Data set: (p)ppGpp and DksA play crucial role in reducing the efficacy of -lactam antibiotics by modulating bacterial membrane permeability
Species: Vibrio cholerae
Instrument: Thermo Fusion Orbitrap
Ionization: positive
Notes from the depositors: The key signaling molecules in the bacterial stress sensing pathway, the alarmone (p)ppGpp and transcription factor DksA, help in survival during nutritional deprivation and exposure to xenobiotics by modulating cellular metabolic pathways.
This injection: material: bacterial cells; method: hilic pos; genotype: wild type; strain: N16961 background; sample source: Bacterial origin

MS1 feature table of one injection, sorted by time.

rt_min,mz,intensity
19.94,118.0652,6.0e3
19.97,167.1543,2.7e4
20.00,721.5068,5.7e4
20.00,701.4097,3.0e4
20.00,288.2898,2.9e4
20.00,450.6163,9.4e3
20.00,284.7795,8.3e3
20.00,562.6272,7.4e3
20.00,309.2466,6.6e3
20.00,145.1336,6.0e3
20.03,274.2741,1.9e4
20.03,368.7225,1.1e4
20.03,600.5202,8.4e3
20.03,283.2246,8.4e3
20.03,360.7093,8.0e3
20.03,456.6317,7.2e3
20.03,294.7899,6.8e3
20.03,69.0449,5.8e3
20.06,382.6987,1.4e4
20.06,426.6944,9.3e3
20.06,686.2007,8.9e3
20.06,450.7206,6.0e3
20.06,84.0445,5.9e3
20.09,384.6964,2.0e4
20.09,628.5513,1.2e4
20.09,292.7927,8.4e3
20.12,320.7223,1.4e4
20.12,286.7766,8.9e3
20.12,352.7619,7.7e3
20.12,274.8265,6.7e3
20.12,348.7592,6.4e3
20.12,388.7202,6.2e3
20.15,202.1802,4.0e4
20.15,684.2031,2.3e4
20.15,408.7229,9.3e3
20.15,289.2375,6.8e3
20.15,329.7645,6.1e3
20.15,101.0962,5.8e3
20.18,242.7948,4.1e4
20.18,760.2197,1.2e4
20.18,366.7250,8.0e3
20.18,448.6186,7.6e3
20.18,556.4916,6.5e3
20.18,118.0686,6.2e3
20.21,221.1107,3.2e4
20.21,758.2218,2.6e4
20.21,366.7306,8.3e3
20.21,520.6295,6.1e3
20.24,163.1230,2.1e4
20.24,304.2999,9.6e3
20.24,314.7876,9.4e3
20.24,372.7463,9.0e3
20.27,316.7274,2.5e4
20.27,424.6969,9.9e3
20.27,364.7330,9.9e3
20.30,144.1384,2.1e4
20.30,759.2223,1.6e4
20.30,343.7464,9.6e3
20.30,256.2635,7.7e3
20.30,228.8129,6.1e3
20.30,761.2203,6.1e3
20.30,394.6548,5.9e3
20.30,487.2189,5.8e3
20.33,832.2407,1.3e4
20.33,374.6860,1.1e4
20.33,312.7616,6.5e3
20.36,376.6838,1.7e4
20.36,269.8137,1.3e4
20.36,402.6680,1.3e4
20.36,656.5825,1.0e4
20.36,380.7070,7.8e3
20.36,442.6549,6.5e3
20.36,436.6473,6.5e3
20.36,244.2636,6.4e3
20.36,677.5116,6.3e3
20.39,484.6529,6.8e3
20.39,558.5854,6.7e3
20.39,286.7846,6.6e3
20.39,684.6138,6.2e3
20.42,258.2792,3.3e4
20.42,400.6705,1.8e4
20.42,532.5618,8.6e3
20.42,81.0700,6.1e3
20.45,244.7921,2.9e4
20.45,460.6264,9.7e3
20.45,833.2413,8.4e3
20.45,127.0867,6.4e3
20.45,323.2987,6.3e3
20.45,282.2793,6.2e3
20.45,534.5591,6.1e3
20.47,318.7248,2.7e4
20.47,300.7534,2.4e4
20.47,228.8179,1.9e4
20.47,500.6271,6.5e3
20.47,138.9195,6.5e3
20.47,179.0638,6.4e3
20.47,536.6037,6.3e3
20.47,83.0857,5.7e3
20.50,398.6732,1.5e4
20.50,390.6600,1.1e4
